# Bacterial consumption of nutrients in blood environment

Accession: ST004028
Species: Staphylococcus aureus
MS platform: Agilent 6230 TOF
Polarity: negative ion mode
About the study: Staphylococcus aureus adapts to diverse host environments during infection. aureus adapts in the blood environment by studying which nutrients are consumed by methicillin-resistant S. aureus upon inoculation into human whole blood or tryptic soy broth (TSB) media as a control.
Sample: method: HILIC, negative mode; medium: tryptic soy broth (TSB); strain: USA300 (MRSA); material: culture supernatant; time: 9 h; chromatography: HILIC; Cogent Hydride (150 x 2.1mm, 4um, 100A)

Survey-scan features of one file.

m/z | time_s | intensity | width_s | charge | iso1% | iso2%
103.972 | 1043 | 5.9e3 | 104 | - | - | -
172.862 | 1044 | 1.1e4 | 357 | - | - | -
357.011 | 1044 | 7.4e3 | 22 | - | - | -
236.959 | 1046 | 1.2e4 | 120 | - | - | -
296.902 | 1046 | 8.7e3 | 63 | - | - | -
222.879 | 1048 | 6.1e3 | 76 | - | - | -
289.948 | 1048 | 5.3e3 | 57 | - | - | -
90.138 | 1049 | 1.1e4 | 12 | - | - | -
237.953 | 1054 | 8.9e3 | 88 | - | - | -
1021.621 | 1056 | 7.6e3 | 10 | - | - | -
154.886 | 1057 | 8.8e3 | 73 | - | - | -
357.014 | 1059 | 6.6e3 | 21 | - | - | -
366.917 | 1060 | 5.6e3 | 9 | - | - | -
165.836 | 1064 | 5.5e3 | 231 | - | - | -
1037.997 | 1067 | 8.1e3 | 126 | - | - | -
1021.655 | 1067 | 7.7e3 | 6 | - | - | -
298.896 | 1068 | 5.3e3 | 30 | - | - | -
111.872 | 1071 | 8.2e3 | 11 | - | - | -
357.013 | 1075 | 6.3e3 | 9 | - | - | -
1021.642 | 1077 | 7.6e3 | 9 | - | - | -
222.877 | 1077 | 5.7e3 | 14 | - | - | -
366.920 | 1078 | 5.8e3 | 19 | - | - | -
374.918 | 1078 | 5.8e3 | 190 | - | - | -
170.865 | 1081 | 1.5e4 | 367 | - | - | -
240.952 | 1083 | 6.0e3 | 11 | - | - | -
111.866 | 1086 | 8.1e3 | 10 | - | - | -
137.008 | 1087 | 5.5e3 | 21 | - | - | -
298.894 | 1093 | 5.4e3 | 12 | - | - | -
333.079 | 1093 | 5.3e3 | 237 | - | - | -
280.830 | 1095 | 6.3e3 | 168 | - | - | -
90.138 | 1099 | 1.1e4 | 7 | - | - | -
212.844 | 1099 | 5.3e3 | 21 | - | - | -
240.955 | 1103 | 7.3e3 | 23 | - | - | -
1021.634 | 1104 | 7.6e3 | 11 | - | - | -
365.032 | 1105 | 6.1e3 | 397 | - | - | -
366.919 | 1111 | 6.8e3 | 7 | - | - | -
90.133 | 1114 | 1.1e4 | 10 | - | - | -
111.872 | 1116 | 8.6e3 | 6 | - | - | -
154.885 | 1117 | 7.7e3 | 14 | - | - | -
154.889 | 1118 | 7.4e3 | 24 | - | - | -
323.070 | 1118 | 5.3e3 | 214 | - | - | -
489.019 | 1121 | 5.6e3 | 15 | - | - | -
236.957 | 1126 | 1.2e4 | 14 | - | - | -
111.870 | 1133 | 8.6e3 | 9 | - | - | -
211.931 | 1134 | 6.6e3 | 261 | - | - | -
1038.003 | 1135 | 6.3e3 | 16 | - | - | -
154.885 | 1136 | 7.9e3 | 7 | - | - | -
366.919 | 1137 | 6.5e3 | 56 | - | - | -
1035.814 | 1138 | 6.6e3 | 13 | - | - | -
346.903 | 1140 | 5.6e3 | 14 | - | - | -
222.874 | 1141 | 6.2e3 | 110 | - | - | -
240.953 | 1157 | 7.1e3 | 67 | - | - | -
239.828 | 1161 | 1.1e4 | 233 | - | - | -
346.904 | 1163 | 5.3e3 | 6 | - | - | -
222.877 | 1165 | 5.6e3 | 9 | - | - | -
357.007 | 1166 | 8.4e3 | 69 | - | - | -
1037.991 | 1167 | 6.4e3 | 11 | - | - | -
212.841 | 1168 | 5.8e3 | 76 | - | - | -
90.136 | 1169 | 1.1e4 | 14 | - | - | -
298.897 | 1170 | 5.3e3 | 12 | - | - | -
154.886 | 1171 | 8.6e3 | 36 | - | - | -
296.906 | 1171 | 7.7e3 | 6 | - | - | -
212.844 | 1171 | 5.6e3 | 15 | - | - | -
239.829 | 1175 | 8.1e3 | 12 | - | - | -
154.888 | 1177 | 7.2e3 | 6 | - | - | -
366.922 | 1177 | 6.4e3 | 9 | - | - | -
1038.003 | 1178 | 7.2e3 | 44 | - | - | -
792.854 | 1178 | 5.2e3 | 208 | - | - | -
137.008 | 1182 | 7.4e3 | 144 | - | - | -
154.885 | 1183 | 8.5e3 | 28 | - | - | -
280.829 | 1183 | 5.7e3 | 35 | - | - | -
103.971 | 1183 | 5.3e3 | 40 | - | - | -
346.905 | 1186 | 5.6e3 | 42 | - | - | -
194.937 | 1191 | 5.5e3 | 165 | - | - | -
212.843 | 1196 | 6.3e3 | 11 | - | - | -
1021.614 | 1198 | 7.8e3 | 9 | - | - | -
212.927 | 1202 | 5.8e3 | 327 | - | - | -
489.015 | 1203 | 5.3e3 | 21 | - | - | -
1037.996 | 1207 | 7.0e3 | 35 | - | - | -
212.841 | 1207 | 5.6e3 | 21 | - | - | -
296.903 | 1208 | 8.4e3 | 54 | - | - | -
90.135 | 1209 | 1.1e4 | 12 | - | - | -
240.954 | 1210 | 5.9e3 | 14 | - | - | -
91.565 | 1211 | 7.0e3 | 7 | - | - | -
111.868 | 1213 | 8.5e3 | 9 | - | - | -
272.953 | 1220 | 8.3e3 | 368 | - | - | -
366.920 | 1220 | 6.9e3 | 62 | - | - | -
1022.785 | 1221 | 5.3e3 | 10 | - | - | -
62.987 | 1222 | 6.1e3 | 27 | - | - | -
240.952 | 1226 | 5.9e3 | 14 | - | - | -
90.137 | 1231 | 1.1e4 | 10 | - | - | -
346.901 | 1231 | 5.3e3 | 9 | - | - | -
111.865 | 1232 | 8.7e3 | 22 | - | - | -
296.907 | 1232 | 7.2e3 | 9 | - | - | -
103.972 | 1232 | 5.7e3 | 150 | - | - | -
346.906 | 1234 | 5.7e3 | 12 | - | - | -
222.875 | 1237 | 5.6e3 | 15 | - | - | -
137.007 | 1246 | 6.4e3 | 106 | - | - | -
1021.618 | 1247 | 7.7e3 | 7 | - | - | -
235.032 | 1247 | 6.1e3 | 62 | - | - | -
